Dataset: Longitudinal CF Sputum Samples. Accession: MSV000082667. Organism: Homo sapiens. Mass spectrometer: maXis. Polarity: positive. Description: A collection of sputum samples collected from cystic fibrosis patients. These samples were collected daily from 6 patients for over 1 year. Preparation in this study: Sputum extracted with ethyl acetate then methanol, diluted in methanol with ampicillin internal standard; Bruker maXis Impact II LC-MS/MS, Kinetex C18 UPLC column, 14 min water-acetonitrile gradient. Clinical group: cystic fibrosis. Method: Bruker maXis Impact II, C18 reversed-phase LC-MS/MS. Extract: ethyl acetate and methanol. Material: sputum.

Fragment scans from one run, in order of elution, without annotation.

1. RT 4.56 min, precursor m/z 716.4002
over 25%: 229.1544, 359.1743, 714.3784, 576.3309, 716.4075
5 to 25%: 713.3564, 713.3955, 440.2824, 472.2573, 280.1645, 484.2628, 622.3521, 419.2416, 571.3356, 231.1625, 430.1612, 342.2027, 263.1410

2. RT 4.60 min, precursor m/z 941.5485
over 25%: 941.5516, 713.4012, 696.3755, 487.2282, 600.3183, 714.4059, 583.2934
5 to 25%: 685.4006, 552.2747, 601.3224, 488.2359, 697.3864, 342.2397, 421.2131, 518.2961, 668.3814, 555.3033, 938.5098

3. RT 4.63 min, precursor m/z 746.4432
over 25%: 429.2672, 298.1738, 280.1666, 120.0822, 576.3361, 318.1802, 597.3481, 298.2142, 430.2718, 245.1797, 185.0907, 159.0939, 215.1376
5 to 25%: 201.1229, 399.2335, 427.2319, 332.1571, 229.1199

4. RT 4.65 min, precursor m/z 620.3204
over 25%: 207.1116, 564.3138, 263.1366, 235.1085
5 to 25%: 620.3239, 120.0806, 245.1358, 215.1396, 159.0902, 162.0894, 229.1540, 503.7720, 376.1851, 199.1771, 581.2849, 342.1994, 187.1487, 301.1525

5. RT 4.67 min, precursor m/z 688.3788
over 25%: 417.7142, 136.0765, 418.2175, 499.2452
5 to 25%: 483.7903, 499.7452, 434.2545, 533.3239, 420.2535, 551.2908, 688.3752, 615.3577, 484.2885, 247.1131, 533.8228, 614.8631, 469.7938, 315.1293

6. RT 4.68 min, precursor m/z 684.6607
over 25%: 247.1099, 417.7179
5 to 25%: 342.2050, 248.1137, 203.0646, 229.1543, 263.1444, 136.0738, 120.0802, 332.1086, 614.8542, 455.2879, 229.1182, 533.3319, 215.1403, 483.7949, 264.1447, 669.3429

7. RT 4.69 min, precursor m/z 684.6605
over 25%: 247.1101, 263.1375, 248.1094
5 to 25%: 342.1990, 417.7178, 682.3489, 554.3542, 215.1346, 328.1764, 441.2677, 173.1300, 229.1512, 237.1275, 682.8620, 201.0858, 159.0930, 161.0882, 612.8326

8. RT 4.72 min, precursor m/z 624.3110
over 25%: 247.1105
5 to 25%: 185.1642, 624.3029, 622.0306, 86.0953, 213.1618, 120.0812, 186.1693, 263.1389, 265.1465, 621.3531, 187.1493, 227.1734, 400.2133, 529.2138, 249.1162, 553.7716, 392.2041

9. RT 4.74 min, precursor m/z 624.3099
over 25%: 247.1104
5 to 25%: 185.1649, 86.0962, 213.1584, 328.1848, 129.1015, 529.2015, 622.0243, 187.1441, 248.1138
up to 5%: 414.1758, 215.1430, 621.3574, 249.1043

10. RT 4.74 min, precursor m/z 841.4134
over 25%: 841.4107, 539.2835, 440.2133
5 to 25%: 540.2864, 412.2158, 349.1503, 839.4461, 511.2910, 797.4005, 229.1571, 834.4275, 571.3264, 276.1173, 417.7134, 832.9128, 593.3072, 328.1370, 668.3304

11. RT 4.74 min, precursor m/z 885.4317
over 25%: 885.4294
5 to 25%: 796.8945, 363.1535, 832.3953, 813.4124, 229.1547, 832.8979, 530.3008, 434.1902, 870.4181, 326.2109, 797.3940, 784.8981, 626.2792, 258.1141, 843.3700, 785.3907, 306.1266

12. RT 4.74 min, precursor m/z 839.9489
over 25%: 539.2813, 440.2152, 839.9520, 540.2841, 349.1512
5 to 25%: 412.2157, 267.1330, 837.8956, 347.1507, 276.1159, 441.2122, 511.2943, 796.8820, 219.0976, 836.4868, 460.2395, 600.3007, 570.8120

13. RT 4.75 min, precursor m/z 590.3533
over 25%: 342.2010, 229.1175, 349.1504, 212.1027, 201.1242, 228.1322, 442.2703, 120.0810, 202.0807, 325.1855
5 to 25%: 440.2945, 343.2037, 280.1622, 86.0950, 329.1447, 177.0825, 425.2389, 200.1371

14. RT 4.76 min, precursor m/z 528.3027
over 25%: 425.2390, 205.0784, 173.1277, 201.1241, 120.0781, 197.1279, 426.2422
5 to 25%: 159.0849, 187.0676, 510.3280, 86.0973, 444.7383, 229.1190, 169.1290, 170.0428, 492.3197, 326.1689, 298.1768

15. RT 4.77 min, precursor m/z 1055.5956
over 25%: 1055.5907, 851.5199, 738.4415, 852.5269
5 to 25%: 425.2418, 510.3320, 739.4362, 966.5423, 855.4730, 922.0138, 833.5291, 625.3641, 538.3195, 720.4326, 760.4109, 493.2777, 455.2686, 710.4444

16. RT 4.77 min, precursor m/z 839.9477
over 25%: 839.9431, 539.2823, 440.2082, 276.1182, 494.2557, 381.1748, 756.9061, 797.3778, 830.4326, 797.8851, 570.8225, 830.9603
5 to 25%: 757.3958, 540.2935, 704.3632, 796.8960, 727.0685, 655.3530

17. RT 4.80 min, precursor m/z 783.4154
over 25%: 783.4146, 229.1542, 334.1697
5 to 25%: 624.8334, 276.1188, 657.3671, 625.3167, 347.1568, 781.4536, 745.3946, 739.8661, 676.3610, 120.0831, 298.1529, 207.1122, 448.2167, 689.3487, 617.2868

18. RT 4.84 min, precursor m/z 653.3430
over 25%: 442.2660, 359.1731, 571.3275, 372.1567, 472.2543, 572.3251, 229.1541, 246.0890, 543.3292, 443.2682, 622.3589, 373.1593, 325.1830, 228.1312, 554.3036, 428.2517, 544.3129, 542.2332

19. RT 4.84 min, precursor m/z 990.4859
over 25%: 229.1543, 990.4827, 756.3310
5 to 25%: 855.4047, 988.5127, 987.7502, 757.3472, 856.4136, 987.5164, 987.6002, 215.1419, 988.0193, 643.2657, 952.0298, 137.0823, 922.0194, 824.4250, 897.6092

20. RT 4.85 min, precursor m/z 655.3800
over 25%: 442.2644, 571.3268, 472.2582, 359.1739, 246.0891, 622.3544, 212.1040, 543.3319, 458.2397, 509.2707, 325.1814, 572.3309, 443.2697
5 to 25%: 440.2854, 345.1596, 425.2361, 554.3005, 444.2622

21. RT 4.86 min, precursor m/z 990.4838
over 25%: 229.1532, 987.5447
5 to 25%: 990.4742, 914.7735, 856.4152, 857.4105, 988.7802, 357.2123, 231.1549, 928.9017, 132.1037, 959.4275, 700.8424, 914.1146, 434.2130, 905.4540, 316.1599, 574.7999

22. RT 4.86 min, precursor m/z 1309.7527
over 25%: 1309.7590, 739.4322
5 to 25%: 740.4413, 868.4886, 1077.7866, 851.4633, 1306.8060, 818.3752, 1306.7114, 819.3931, 1120.5692, 1190.0127
up to 5%: 1161.5767, 933.5049, 472.2504, 831.4101, 973.9384, 850.4797

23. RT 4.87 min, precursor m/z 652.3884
over 25%: 442.2632, 571.3276, 359.1733, 472.2594, 509.2666, 372.1559, 246.0910, 325.1825, 440.2887, 572.3288, 243.1323, 458.2417, 212.1023, 622.3561
5 to 25%: 543.3312, 229.1494, 428.2547, 228.1377

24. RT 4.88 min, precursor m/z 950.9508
over 25%: 950.9493
5 to 25%: 363.1473, 434.1803, 862.4078, 861.3884, 901.4259, 500.2589, 861.6204, 670.9042, 416.1776, 581.3229, 573.7939, 855.1754, 847.1581, 876.2404, 949.2997, 885.0987, 833.0862

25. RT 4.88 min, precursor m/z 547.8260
over 25%: 229.1543
5 to 25%: 490.2259, 173.1288, 230.1526, 300.1732, 490.7451, 183.1496, 120.0798, 496.3018, 355.1631, 241.1878, 377.2083, 272.1751, 416.0438, 488.2099, 136.0824, 429.2367, 245.1876

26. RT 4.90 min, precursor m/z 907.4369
over 25%: 907.4330
5 to 25%: 905.4858, 904.9557, 769.3641, 904.4500, 276.1233, 693.2963, 862.4624, 905.7244, 733.8616, 347.1582
up to 5%: 862.8958, 755.5067, 579.2432, 654.0046, 805.1614, 673.3814, 746.3505

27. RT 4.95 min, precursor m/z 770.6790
over 25%: 120.0798, 477.2704, 609.3235, 609.8336, 418.2156, 417.7141, 665.0308, 743.9353, 136.0750, 401.1679, 267.1331, 102.0561, 499.2469, 687.4000, 687.8985
5 to 25%: 665.3649, 549.8049, 746.4464

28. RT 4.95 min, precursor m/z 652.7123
over 25%: 229.1520, 372.1572
5 to 25%: 485.2394, 201.1246, 166.0874, 243.1122, 215.1165, 136.0717, 215.1396, 129.0982, 650.3232, 171.1133, 642.3613, 408.2132, 542.2570, 373.1595, 557.2497, 120.0823

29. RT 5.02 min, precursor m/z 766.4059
over 25%: 486.2336, 599.3143, 120.0779, 487.2394, 229.1546
5 to 25%: 458.2432, 766.3986, 136.0725, 600.3221, 760.4061, 691.7717, 459.2464, 201.1197, 227.1772, 725.8691, 638.6206, 466.2587, 722.8538

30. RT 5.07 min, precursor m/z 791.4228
over 25%: 791.4311, 605.5552, 789.7484, 603.5269, 606.5511
5 to 25%: 789.1104, 229.1277, 488.2938, 203.0977, 747.3527, 732.4001, 486.2990, 147.1237, 429.2281, 722.8725, 754.5656, 570.3091, 671.1948

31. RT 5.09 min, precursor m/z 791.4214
over 25%: 605.5515, 791.4233, 606.5496
5 to 25%: 136.0734, 787.9076, 423.2211, 730.3995, 789.0964, 787.5647, 273.1179, 159.0980, 229.1603, 120.0751, 766.9134, 772.7420, 499.2946, 607.5544, 761.6218

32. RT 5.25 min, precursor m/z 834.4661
over 25%: 834.4600, 775.4789
5 to 25%: 450.2315, 564.3256, 229.1641, 563.3166, 263.1425, 234.1239, 120.0813, 227.1135, 662.3929, 825.4634, 130.0671, 322.1368, 598.9803, 244.1348, 808.9771, 390.1823

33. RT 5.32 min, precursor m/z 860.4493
over 25%: 381.1754, 494.2569, 851.9436, 778.4088, 216.0977, 851.4542, 604.8207, 777.9033, 852.9435, 860.4471, 852.4371, 613.8209, 778.9003, 363.1662, 382.1790
5 to 25%: 670.3607, 267.1356, 779.4172

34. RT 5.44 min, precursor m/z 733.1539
over 25%: 184.0726
5 to 25%: 86.0978, 159.0906, 729.9500, 665.6349, 392.2951, 728.9010, 394.2234, 686.7897, 731.3482, 339.1664, 272.1852, 610.3406, 690.0019, 258.0903, 343.1601, 701.3936, 205.1173

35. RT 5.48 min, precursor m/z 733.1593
over 25%: 184.0750, 733.1503
5 to 25%: 392.2942, 86.1069, 229.1531, 120.0814, 677.6230, 544.2798, 249.1209, 120.0665, 649.3525, 691.3625, 731.5997, 216.1344, 357.2422, 697.9125, 255.0184, 710.1541

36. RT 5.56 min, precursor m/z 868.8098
over 25%: 345.1915, 865.4788, 260.0993, 143.1215, 704.3891, 476.2472, 791.1522, 705.3944, 804.4451, 865.1321, 866.1387, 605.5380, 789.4500, 232.1986, 863.1987, 517.2908, 286.1825, 693.4080

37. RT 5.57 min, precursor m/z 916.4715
over 25%: 778.9148, 706.7137, 361.2082, 244.0868, 596.3165, 120.0653, 870.4625, 184.0734, 835.5917, 912.3074, 916.4699, 690.8603, 639.3242, 332.1534, 248.0750, 471.2109, 369.1833, 777.3574

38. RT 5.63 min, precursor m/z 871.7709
over 25%: 871.7729
5 to 25%: 373.1882, 203.0826, 345.1889, 428.2362, 704.3984, 260.1080, 865.7719, 747.6996, 775.4122, 814.0999, 347.1912, 504.2391, 831.4139
up to 5%: 661.3587, 780.4355, 866.0937, 374.1917

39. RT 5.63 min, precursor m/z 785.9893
over 25%: 184.0734, 785.9874, 605.5455, 603.5352
5 to 25%: 783.5549, 668.4368, 782.5667, 369.2752, 485.2148, 661.3599, 284.1970, 637.2730, 672.1440, 761.5132, 774.3047, 397.2699, 706.2126, 148.0704

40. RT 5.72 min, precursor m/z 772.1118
over 25%: 184.0740, 246.1450
5 to 25%: 770.6084, 229.1203, 86.0944, 637.8416, 524.7527, 215.1393, 228.1358, 768.4287, 387.1901, 750.9194, 137.1453, 490.2398, 762.0056, 686.4182, 629.5297, 514.2623

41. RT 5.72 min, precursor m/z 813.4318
over 25%: 184.0733
5 to 25%: 366.1420, 627.5379, 547.3245, 813.4352, 810.0320, 249.1069, 775.9891, 629.5424, 662.2977, 475.2476, 274.0857, 725.3616, 781.0498, 810.9156, 629.3732, 557.7862, 137.0568

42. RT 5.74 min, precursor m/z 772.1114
over 25%: 184.0732, 770.6009, 694.3935
5 to 25%: 246.1451, 257.1574, 185.0745, 693.8796, 627.5282, 657.2585, 629.5560, 637.3538, 453.2119, 118.0940, 556.3441, 228.1420, 686.4219, 514.2494, 631.5751

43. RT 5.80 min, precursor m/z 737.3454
over 25%: 184.0728, 734.5630, 735.5691
5 to 25%: 129.1008, 612.7650, 286.0761, 512.2465, 688.9105, 159.0836, 491.2900, 185.0730, 665.3474, 136.0732, 631.3054, 730.1409, 570.3124, 644.3086, 659.3042

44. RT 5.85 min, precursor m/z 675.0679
over 25%: 184.0731
5 to 25%: 227.1030, 120.0845, 457.2626, 229.1113, 629.7062, 412.2489, 263.1103, 521.1182, 434.2281, 589.6026, 510.7602, 215.1378, 673.3514, 125.0050, 451.9230, 364.6979, 570.8170

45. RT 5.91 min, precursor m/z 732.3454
over 25%: 184.0734
5 to 25%: 339.2894, 392.2960, 659.3117, 636.6489, 589.5477, 338.2798, 120.0822, 185.0753, 437.2017, 591.5782, 512.2480, 86.0943, 337.2735, 269.1084
up to 5%: 729.5763, 725.3763, 643.3190

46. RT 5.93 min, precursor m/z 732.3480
over 25%: 184.0728
5 to 25%: 659.3102, 339.2842, 512.2466, 589.5543, 660.3207, 185.0775, 86.0946, 392.2916
up to 5%: 340.2920, 604.7726, 605.2675, 136.0781, 337.2745, 269.1087

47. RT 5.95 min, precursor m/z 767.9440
over 25%: 184.0735, 767.9427, 403.2006, 272.1628, 393.2223, 516.2825
5 to 25%: 187.1413, 327.1992, 506.3140, 498.2681, 766.4174, 627.5374, 488.2843, 404.2034, 215.1424, 341.3026, 732.4699, 723.4265

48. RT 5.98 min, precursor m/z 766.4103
over 25%: 184.0727
5 to 25%: 215.1353, 204.0855, 762.5971, 627.5373, 650.3849, 766.4073, 187.1438, 185.0765, 763.5939, 619.3900, 341.3016, 186.0713, 403.2113, 302.1486, 674.3542, 628.5376, 203.1227

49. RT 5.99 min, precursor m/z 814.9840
over 25%: 184.0723, 274.0926, 812.5479
5 to 25%: 627.5331, 366.1416, 812.6183, 292.1001, 204.0901, 185.0756, 168.0664, 812.6740, 629.5603, 813.0339, 207.9946, 763.6801, 198.0442, 520.5083, 630.5450

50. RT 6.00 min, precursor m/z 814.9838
over 25%: 184.0726, 366.1372
5 to 25%: 274.0905, 627.5399, 204.0896, 812.5436, 208.0019, 275.0955, 630.6100, 629.5373, 812.5963, 168.0635, 631.6129, 630.5518, 379.1605, 713.0889, 123.0423, 757.4261

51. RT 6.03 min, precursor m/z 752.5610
over 25%: 361.2756
5 to 25%: 611.5289, 184.0728, 363.2870, 752.5536, 362.2723, 204.0872, 390.2727, 389.3146, 264.2742, 750.8854, 749.6314, 613.5676, 197.1147, 534.2646, 733.6727, 321.6980, 750.5483

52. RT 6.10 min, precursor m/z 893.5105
over 25%: 229.1531, 629.5524
5 to 25%: 415.2102, 630.5537, 631.5601, 481.3076, 437.1912, 337.2721, 792.4227, 478.2966, 339.2885, 868.5155, 640.3781, 585.3134, 480.3042, 809.6127, 632.5739, 277.1594

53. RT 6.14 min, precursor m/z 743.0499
over 25%: 184.0728, 437.1898, 605.5461
5 to 25%: 438.2010, 415.2118, 606.5430

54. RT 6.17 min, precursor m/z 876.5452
over 25%: 462.3412, 282.2772, 444.3311, 264.2666, 463.3414
5 to 25%: 300.2885, 283.2802, 445.3315, 265.2692, 464.3541
up to 5%: 266.2821, 437.1962

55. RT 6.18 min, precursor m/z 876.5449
over 25%: 462.3425, 282.2793, 444.3289, 264.2679, 283.2834, 463.3456
5 to 25%: 184.0726, 265.2719, 437.1912, 445.3353, 136.0772, 301.2901, 266.2835, 414.3129, 446.3343
up to 5%: 215.1362, 300.2925, 459.2248

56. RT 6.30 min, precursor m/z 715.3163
over 25%: 715.3186, 184.0743
5 to 25%: 437.2051, 277.1549, 713.6345, 298.2748, 693.2689, 339.2859, 675.3943, 680.6297, 583.2897, 113.1292, 306.1569, 586.5191, 655.0921, 207.0562, 227.1696, 359.2152

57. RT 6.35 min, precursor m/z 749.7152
over 25%: 184.0731, 605.5491, 747.6086, 746.6019, 361.2723, 606.5503, 277.1550, 249.1606
5 to 25%: 136.0739, 185.0758, 348.1878, 362.2767, 392.2974, 607.5625, 611.5347
up to 5%: 745.5958, 419.2303, 354.1401

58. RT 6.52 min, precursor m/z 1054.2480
over 25%: 358.1730, 359.1702
5 to 25%: 471.2534, 1054.2463, 502.3047, 544.3428, 524.2698, 769.5743, 867.4686, 264.2667, 437.2031, 358.1144, 1035.4840, 482.3316, 361.2773, 850.5139, 780.5317, 623.2957

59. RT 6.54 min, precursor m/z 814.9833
over 25%: 184.0729
5 to 25%: 627.5344, 274.0904, 812.6036, 292.1008, 204.0867, 630.6164, 629.5433, 366.1352, 207.9956, 812.5346
up to 5%: 341.2975, 168.0650, 657.2341

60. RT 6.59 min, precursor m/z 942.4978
over 25%: 366.1399, 657.2300, 658.2351
5 to 25%: 602.5878, 292.1020, 204.0856, 520.5128, 927.6828, 274.0940, 603.5840, 521.5142, 731.2696, 436.2790, 538.5206, 448.2693, 566.3140, 826.0383, 277.1548

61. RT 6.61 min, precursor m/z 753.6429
over 25%: 361.2739, 184.0725, 136.0757, 392.2931, 362.2721, 613.5533, 363.2879
5 to 25%: 389.3097, 390.2776, 337.2686, 611.5387, 614.5500, 612.5322, 343.1918, 615.5737, 484.2799, 283.1301, 391.2755

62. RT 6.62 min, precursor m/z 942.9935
over 25%: 366.1410, 657.2305, 274.0897, 520.5136, 602.5796
5 to 25%: 292.1026, 658.2370, 844.6051, 367.1457, 569.2180, 204.0846, 603.5829, 847.4749, 620.6112, 640.3989, 683.5468, 482.6910, 454.1604

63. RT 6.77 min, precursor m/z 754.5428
over 25%: 184.0733, 754.5413, 382.2686
5 to 25%: 260.1970, 361.2710, 467.3568, 495.3521, 268.2260, 383.2733, 337.2728
up to 5%: 187.1421, 468.3657, 362.2730, 339.2858, 496.3551

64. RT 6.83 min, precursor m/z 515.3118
over 25%: 459.2471
5 to 25%: 104.1057, 282.2777, 140.0676, 146.9822, 313.2685, 339.2881, 107.0920, 459.7138, 329.6536, 478.3278, 460.2479, 176.9927, 184.0737, 122.0658, 346.1905, 237.1528
up to 5%: 252.2796

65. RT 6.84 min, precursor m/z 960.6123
over 25%: 339.2880, 480.3065
5 to 25%: 340.2912, 481.3087

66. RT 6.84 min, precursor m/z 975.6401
over 25%: 496.3379, 497.3413
5 to 25%: 630.6142, 629.6044, 264.2679, 631.6241, 544.3395
up to 5%: 954.7074, 498.3454, 612.6038, 611.5904, 339.2900

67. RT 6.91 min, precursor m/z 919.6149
over 25%: 480.3075, 440.3119, 339.2882, 481.3106
5 to 25%: 462.2945, 397.2705, 441.3148, 422.3002, 482.3630, 340.2879, 463.3006
up to 5%: 438.3006, 419.2498, 442.3148

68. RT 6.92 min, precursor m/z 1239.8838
over 25%: 760.5828, 761.5852, 758.5737, 184.0735
5 to 25%: 759.5723, 480.3072, 482.3542, 762.5822, 481.3138
up to 5%: 483.3603

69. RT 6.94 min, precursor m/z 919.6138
over 25%: 482.3586, 480.3069, 339.2878, 483.3632, 438.2958
5 to 25%: 462.2974, 481.3115, 340.2959, 440.3094, 104.1078, 504.3499
up to 5%: 463.3115, 484.3583, 439.2894

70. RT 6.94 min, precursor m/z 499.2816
over 25%: 459.2457, 475.2117, 184.0730
5 to 25%: 361.2740, 482.3566, 339.2881, 496.3445, 441.2359, 104.1068, 476.2277, 497.3462, 457.2114
up to 5%: 478.7918, 164.0048, 460.2555, 105.1098, 121.1023, 493.2510

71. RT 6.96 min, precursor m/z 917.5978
over 25%: 482.3597, 480.3064, 438.2978, 339.2891
5 to 25%: 481.3105, 483.3631, 462.2963, 104.1061, 439.2979, 340.2899, 463.3035

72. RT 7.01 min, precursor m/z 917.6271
over 25%: 480.3408, 480.3110, 481.3482, 482.3574
5 to 25%: 339.2870, 438.3002, 481.3094, 439.3074, 655.5590, 184.0703, 462.2946, 340.2957, 656.5715, 769.9249, 576.5689, 843.5989, 605.5515, 671.7181

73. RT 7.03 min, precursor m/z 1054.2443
over 25%: 358.1716, 782.5672, 471.2545
5 to 25%: 544.3342, 359.1730, 780.5290, 781.5375, 212.0907, 687.2620, 936.5283, 360.1868, 758.5604, 783.5632, 472.2515, 523.3617, 971.2661, 339.2829, 735.5727

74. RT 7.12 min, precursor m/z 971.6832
over 25%: 508.3740, 509.3752
5 to 25%: 628.5989, 264.2668, 630.6161, 510.3580, 506.3245, 464.3118, 629.6061, 104.1060
up to 5%: 631.6179
